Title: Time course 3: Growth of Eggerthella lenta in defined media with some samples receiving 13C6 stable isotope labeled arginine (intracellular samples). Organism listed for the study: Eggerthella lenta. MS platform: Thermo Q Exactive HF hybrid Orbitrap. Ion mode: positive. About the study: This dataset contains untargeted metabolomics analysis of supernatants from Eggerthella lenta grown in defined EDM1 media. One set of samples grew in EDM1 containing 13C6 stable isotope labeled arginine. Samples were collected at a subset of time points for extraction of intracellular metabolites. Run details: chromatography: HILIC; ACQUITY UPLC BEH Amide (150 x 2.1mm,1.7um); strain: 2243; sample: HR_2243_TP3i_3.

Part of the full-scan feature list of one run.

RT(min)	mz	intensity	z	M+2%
2.82	438.3791	4.5e4	-	-
2.84	214.1443	2.2e5	-	-
2.84	146.1177	1.5e5	-	-
2.85	215.1052	1.0e5	-	-
2.85	196.1525	5.9e4	-	-
2.85	300.3093	4.7e4	-	-
2.86	182.9756	1.9e5	-	-
2.86	214.0604	9.8e4	-	-
2.86	214.1229	8.0e4	-	-
2.86	196.1187	6.8e4	-	-
2.86	109.0225	5.0e4	-	-
2.86	144.0810	4.9e4	-	-
2.87	198.1769	2.8e5	-	-
2.87	182.9771	1.9e5	-	-
2.87	197.1679	1.3e5	-	-
2.87	99.0137	6.4e4	-	-
2.87	181.1700	5.0e4	-	-
2.87	136.1123	7.4e4	-	-
2.89	182.9696	6.0e4	-	-
2.89	196.1897	5.6e4	-	-
2.90	214.9770	9.0e4	-	-
2.90	213.2081	8.9e4	-	-
2.91	99.9692	5.7e4	-	-
2.91	183.0323	5.0e4	-	-
2.92	218.2120	1.3e5	-	-
2.92	213.9741	4.4e4	-	-
2.93	214.1259	7.3e4	-	-
2.93	246.2428	5.8e4	-	-
2.93	176.1438	4.5e4	-	-
2.94	182.9980	7.6e4	-	-
2.94	214.0562	6.0e4	-	-
2.94	214.0499	5.8e4	-	-
2.94	214.2046	5.5e4	-	-
2.95	140.9667	4.7e4	-	-
2.96	141.9526	2.6e5	-	-
2.96	141.9898	6.9e4	-	-
2.96	187.9812	5.1e4	-	-
2.97	77.0390	5.9e5	1	-
2.97	196.2219	6.5e4	-	-
2.97	435.8198	6.5e4	-	-
2.97	195.1858	6.0e4	-	-
2.97	449.8144	5.6e4	-	-
2.97	141.9710	5.0e4	-	-
2.97	331.9168	4.8e4	-	-
2.98	142.0040	1.7e5	-	-
2.98	141.9274	7.2e4	-	-
2.98	219.0482	5.7e4	-	-
2.98	74.0936	4.5e4	-	-
2.99	214.0337	2.8e5	-	-
3.00	214.9715	1.4e5	-	-
3.00	196.1866	7.5e4	-	-
3.00	183.0011	6.3e4	-	-
3.00	140.9666	4.4e4	-	-
3.01	271.2747	3.3e5	1	-
3.01	99.0137	6.4e4	-	-
3.03	74.0993	5.5e4	-	-
3.03	196.1172	5.4e4	-	-
3.03	318.2641	5.4e4	-	-
3.04	158.0241	1.3e5	-	-
3.04	146.1177	8.0e4	-	-
3.04	144.9761	6.4e4	-	-
3.06	300.1993	2.0e5	-	-
3.06	138.0836	1.0e5	-	-
3.06	330.8238	4.9e4	-	-
3.07	214.1481	2.8e5	-	-
3.07	138.0973	1.5e5	-	-
3.07	138.0969	1.4e5	-	-
3.07	215.1050	1.2e5	-	-
3.07	196.2204	7.3e4	-	-
3.07	183.0302	5.9e4	-	-
3.07	193.1055	5.4e4	-	-
3.07	138.1213	5.2e4	-	-
3.07	99.9691	5.1e4	-	-
3.07	196.1895	4.7e4	-	-
3.07	434.8216	4.7e4	-	-
3.08	214.0569	6.2e4	-	-
3.09	60.0446	4.9e5	-	-
3.09	96.9610	1.3e5	-	-
3.09	300.7009	7.4e4	-	-
3.09	209.9459	6.0e4	-	-
3.09	234.1153	5.6e4	-	-
3.09	313.1436	5.5e4	-	-
3.09	80.0496	5.1e4	-	-
3.09	228.0081	4.9e4	-	-
3.10	138.0850	1.3e5	-	-
3.10	99.0138	6.7e4	-	-
3.10	599.3907	5.5e4	-	-
3.11	214.1275	6.9e4	-	-
3.11	140.0970	6.1e4	-	-
3.11	197.0012	5.9e4	-	-
3.11	260.1511	5.5e4	-	-
3.12	100.0777	4.6e4	-	-
3.12	215.1052	1.1e5	-	-
3.12	272.1859	5.3e4	-	-
3.14	214.9752	1.0e5	-	-
3.14	213.2084	1.0e5	-	-
3.14	214.1226	5.8e4	-	-
3.14	77.9989	5.1e4	-	-
3.15	214.0532	6.6e4	-	-
3.16	118.1228	6.4e4	-	-
3.17	214.9721	1.5e5	-	-
3.17	213.2129	1.4e5	-	-
3.17	192.1598	5.1e4	-	-
3.19	214.0303	2.5e5	1	-
3.19	96.9610	1.3e5	-	-
3.19	240.2329	9.9e4	-	-
3.19	202.0903	6.6e4	-	-
3.19	97.9652	4.5e4	-	-
3.19	77.0390	6.2e5	-	-
3.19	61.0399	5.1e5	-	-
3.19	214.1194	1.8e5	-	-
3.19	214.0629	1.7e5	-	-
3.19	196.1837	8.8e4	-	-
3.19	218.1537	7.1e4	-	-
3.19	320.8842	6.2e4	-	-
3.19	94.0653	6.0e4	-	-
3.20	74.0934	4.5e4	-	-
3.20	404.3009	4.4e4	-	-
3.21	187.1440	1.6e5	-	-
3.21	139.0887	1.3e5	-	-
3.21	103.0867	1.2e5	-	-
3.21	98.0714	1.2e5	-	-
3.21	112.1122	1.1e5	-	-
3.21	100.9569	1.0e5	-	-
3.21	419.3159	8.2e4	-	-
3.21	196.1198	7.6e4	-	-
3.21	200.0744	5.3e4	-	-
3.22	214.0705	3.1e5	-	-
3.22	182.9777	1.8e5	-	-
3.22	208.1541	1.3e5	-	-
3.22	214.1282	8.2e4	-	-
3.22	196.1522	8.1e4	-	-
3.23	115.0949	4.5e4	-	-
3.24	159.0267	6.4e4	-	-
3.24	221.9941	4.8e4	-	-
3.25	61.0399	5.1e5	-	-
3.25	110.0202	4.5e5	-	-
3.25	145.1054	7.1e4	-	-
3.25	99.0138	6.3e4	-	-
3.26	60.0446	4.5e5	-	-
3.26	160.1333	1.7e5	-	-
3.26	214.0628	1.2e5	-	-
3.26	196.1560	1.0e5	-	-
3.26	181.1336	5.7e4	-	-
3.26	208.1699	5.5e4	-	-
3.26	432.2384	4.4e4	-	-
3.27	343.2119	4.7e4	-	-
3.28	183.9843	9.3e4	-	-
3.28	214.9774	5.9e4	-	-
3.28	213.2074	5.0e4	-	-
3.28	193.1056	4.4e4	-	-
3.29	214.1089	3.3e5	-	-
3.29	220.1182	9.8e4	-	-
3.29	214.0554	6.0e4	-	-
3.29	214.1803	4.7e4	-	-
3.30	214.0670	2.5e5	-	-
3.30	214.1157	1.0e5	-	-
3.30	196.1867	8.1e4	-	-
3.30	141.9693	7.7e4	-	-
3.31	115.9642	8.8e4	-	-
3.31	182.9985	6.4e4	-	-
3.32	170.0813	3.5e5	-	-
3.32	141.9905	6.2e4	-	-
3.32	142.1591	5.4e4	-	-
3.32	99.9692	5.3e4	-	-
3.32	188.1069	5.3e4	-	-
3.32	64.0160	5.0e4	-	-
3.35	198.1958	1.0e5	-	-
3.35	110.0202	4.0e5	-	-
3.35	196.1803	2.2e5	-	-
3.35	237.0062	1.8e5	-	-
3.35	197.1678	1.1e5	-	-
3.35	146.0966	5.7e4	-	-
3.35	404.8165	4.8e4	-	-
3.36	61.0399	5.1e5	-	-
3.36	214.0638	1.1e5	-	-
3.36	377.9573	5.0e4	-	-
3.36	304.9023	4.5e4	-	-
3.37	214.0307	2.6e5	-	-
3.37	214.1453	2.6e5	-	-
3.37	106.0499	5.3e4	-	-
3.37	141.9708	4.7e4	-	-
3.37	109.0225	4.5e4	-	-
3.38	196.1895	4.9e4	-	-
3.39	77.0390	6.1e5	1	-
3.39	343.2120	6.3e4	-	-
3.40	96.9610	1.1e5	-	-
3.40	215.1035	1.0e5	-	-
3.40	214.1295	7.5e4	-	-
3.43	214.1122	2.1e5	-	-
3.44	99.0138	7.5e4	-	-
3.44	106.0500	5.5e4	-	-
3.45	214.1157	1.2e5	-	-
3.45	215.1088	5.2e4	-	-
3.46	214.1456	3.0e5	-	-
3.46	121.0398	8.9e4	-	-
3.46	99.9693	5.0e4	-	-
3.47	182.9759	1.8e5	-	-
3.47	142.0040	1.6e5	-	-
3.47	214.0358	1.6e5	-	-
